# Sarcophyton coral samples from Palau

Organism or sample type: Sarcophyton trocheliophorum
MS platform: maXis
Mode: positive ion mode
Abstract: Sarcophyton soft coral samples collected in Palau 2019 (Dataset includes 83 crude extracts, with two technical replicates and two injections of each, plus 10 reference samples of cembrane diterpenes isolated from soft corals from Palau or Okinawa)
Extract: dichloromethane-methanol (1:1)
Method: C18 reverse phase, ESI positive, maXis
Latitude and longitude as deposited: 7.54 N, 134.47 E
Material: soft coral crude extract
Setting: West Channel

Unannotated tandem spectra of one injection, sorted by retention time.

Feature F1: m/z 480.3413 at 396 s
strong, over 25%:
309.323	308.320
medium, 5 to 25%:
480.340	326.331	154.986	98.953	98.065
weak, up to 5%:
463.333	462.334	406.302	327.336	310.328	280.284	259.928	198.032	173.000	142.001	97.069

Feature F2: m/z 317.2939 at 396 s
strong, over 25%:
175.090	171.093	161.072	159.093	157.077	149.071	147.093	147.055	145.075	143.059	133.074	131.058	119.057	109.034	107.054	105.039	95.053	93.036

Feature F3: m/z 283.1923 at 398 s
strong, over 25%:
283.192	211.131	189.106	175.090	173.110	171.095	159.092	157.077	149.071	147.093	145.075	143.059	133.074	131.057	121.072	119.057	107.055	105.039

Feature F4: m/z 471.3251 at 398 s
strong, over 25%:
471.325
medium, 5 to 25%:
257.934	255.936	201.975	183.976	132.947
weak, up to 5%:
469.313	454.394	339.271	256.940	219.957	203.975	185.973	184.982	181.994	137.006	130.013	85.971

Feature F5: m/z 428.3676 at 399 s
strong, over 25%:
428.368	84.994
medium, 5 to 25%:
369.292	267.254	144.077
weak, up to 5%:
370.294	311.285	285.266	268.258	145.077	123.089	109.070	95.053	85.999	85.067

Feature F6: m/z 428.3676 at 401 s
strong, over 25%:
428.368	84.994
medium, 5 to 25%:
369.292	144.076
weak, up to 5%:
425.279	370.294	285.264	268.258	267.253	184.052	145.079	129.051	123.089	95.053	85.998	85.066

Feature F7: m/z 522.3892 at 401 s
strong, over 25%:
522.389	240.083	184.052	181.005	124.972	104.076
medium, 5 to 25%:
185.055	166.039	86.062
weak, up to 5%:
519.263	504.376	241.086	224.087	199.018	186.057	105.080	98.953	87.066

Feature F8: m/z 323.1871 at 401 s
strong, over 25%:
323.186
medium, 5 to 25%:
282.308	184.052	180.077	175.090	173.109	171.094	169.078	161.077	159.093	158.083	149.070	147.092	121.073	119.055	109.073	107.055	93.037

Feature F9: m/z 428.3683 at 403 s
strong, over 25%:
428.367	84.994
medium, 5 to 25%:
369.291	267.255	144.076	85.998
weak, up to 5%:
370.296	311.284	184.053	159.091	147.091	145.078	123.087	109.070	107.056	97.068	95.053	85.065

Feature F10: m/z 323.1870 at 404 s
strong, over 25%:
323.188	175.090
medium, 5 to 25%:
188.077	185.107	179.071	159.094	157.076	149.070	147.052	145.077	133.075	131.058	121.073	119.058	109.072	107.056	105.040	95.052

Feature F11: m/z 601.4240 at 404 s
strong, over 25%:
301.204	283.193	175.090
medium, 5 to 25%:
601.425	302.207	284.196	255.196	189.106	177.106	176.093	173.109	163.089	159.093	149.071	135.054	121.072	107.055
weak, up to 5%:
161.072

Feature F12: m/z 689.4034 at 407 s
strong, over 25%:
689.404	687.389	387.168	373.190	371.174	359.211	357.194	355.178	344.342	341.200	339.183
medium, 5 to 25%:
389.184	375.206	374.193	372.180	356.185	343.176	327.183

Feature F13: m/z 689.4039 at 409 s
strong, over 25%:
689.402	687.390	373.190	372.179	371.174	357.194	355.179	339.183
medium, 5 to 25%:
389.187	387.172	375.208	374.192	359.207	356.185	344.343	343.176	341.199	327.146

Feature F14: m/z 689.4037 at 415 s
strong, over 25%:
689.404	687.391	373.190	372.177	371.175	357.194	355.179	343.178	339.184
medium, 5 to 25%:
686.378	389.186	387.169	375.208	359.211	356.184	353.164	341.199	327.183

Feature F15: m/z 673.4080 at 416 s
strong, over 25%:
673.408	671.392	373.190	371.175	357.195	355.178	339.182
medium, 5 to 25%:
670.410	389.186	387.171	359.209	358.199	356.186	354.169	343.178	341.198	340.188	327.183

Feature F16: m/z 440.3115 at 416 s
strong, over 25%:
440.311
medium, 5 to 25%:
376.311	360.316	152.043
weak, up to 5%:
425.288	377.314	362.294	361.320	306.230	264.178	236.145	222.128	194.095	166.061	153.049	149.056	125.016	124.008

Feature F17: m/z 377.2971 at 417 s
strong, over 25%:
377.297	321.233	179.121	123.052
medium, 5 to 25%:
359.285	322.232	180.125	157.076
weak, up to 5%:
266.195	161.107	154.985	147.092	137.069	133.074	123.088	109.074	109.034	95.053

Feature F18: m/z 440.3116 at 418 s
strong, over 25%:
440.311
medium, 5 to 25%:
376.311	360.316	152.043
weak, up to 5%:
425.288	378.319	377.313	362.295	361.319	236.144	222.129	194.094	176.083	166.061	163.075	153.050	125.016	124.008

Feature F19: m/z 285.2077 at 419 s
strong, over 25%:
285.208	211.129	199.129	185.112	175.089	171.095	169.079	159.094	157.077	147.092	145.075	133.074	131.059	121.073	119.057	107.056	105.039	93.036

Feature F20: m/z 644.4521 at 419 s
strong, over 25%:
644.452	104.076
medium, 5 to 25%:
642.411	641.554	641.410	521.508	520.507	503.500	502.496	280.251	264.254	132.075
weak, up to 5%:
518.491	500.483	339.180	325.202	265.257	163.051

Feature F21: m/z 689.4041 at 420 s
strong, over 25%:
689.405	687.389	387.171	373.189	372.180	371.174	359.210	357.195	355.179	343.179	341.198	339.182	327.184
medium, 5 to 25%:
389.187	375.207	356.183	343.215	325.130

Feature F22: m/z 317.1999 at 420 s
strong, over 25%:
183.096	175.090	171.094	163.053	161.072	159.093	157.077	149.071	147.055	145.075	143.059	133.074	131.059	121.072	119.056	107.055	105.039	95.052

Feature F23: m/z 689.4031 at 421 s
strong, over 25%:
689.404	687.389	375.206	373.189	371.174	357.194	356.185	355.179	343.178	339.182
medium, 5 to 25%:
405.182	403.165	389.186	387.172	372.181	359.209	341.199	327.183

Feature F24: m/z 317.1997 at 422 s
strong, over 25%:
177.070	175.089	173.109	171.094	161.073	159.093	157.076	149.072	145.075	143.060	135.054	133.074	131.058	119.057	107.055	105.039	93.037	91.021

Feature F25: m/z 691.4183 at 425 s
strong, over 25%:
691.420	689.406	688.392	405.181	403.166	373.191	371.175	359.210	357.194	356.183	355.179	343.179	341.199	339.183
medium, 5 to 25%:
389.186	387.169	375.206	372.178

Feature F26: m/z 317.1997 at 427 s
strong, over 25%:
177.068	175.090	171.094	163.051	161.072	159.093	157.077	147.091	147.055	145.075	143.060	135.054	133.074	131.058	119.057	107.055	105.039	93.037

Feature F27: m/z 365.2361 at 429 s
strong, over 25%:
365.235
medium, 5 to 25%:
363.202	338.230	325.204	323.189	307.180	213.148	183.094	169.077	161.073	159.055	157.078	143.059	133.074	123.052	109.071	107.054	95.016

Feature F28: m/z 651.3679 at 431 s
strong, over 25%:
338.172	337.168
medium, 5 to 25%:
651.370	649.402	355.178	349.202	344.189	343.184	339.181	171.094	149.071
weak, up to 5%:
365.146	361.195	353.163	301.204	175.090	147.091	121.072

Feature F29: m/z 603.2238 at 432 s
strong, over 25%:
603.223	528.209	527.208	500.214	499.209	498.202
medium, 5 to 25%:
601.386	548.200	544.206	543.203	529.191	526.196	525.193	520.212	501.221	483.213	482.205	472.223

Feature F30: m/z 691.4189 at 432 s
strong, over 25%:
691.420	689.409	688.401	405.181	403.165	375.206	373.191	372.179	371.175	359.209	357.196	356.184	355.179	343.179	341.199	339.183	327.183
medium, 5 to 25%:
389.186
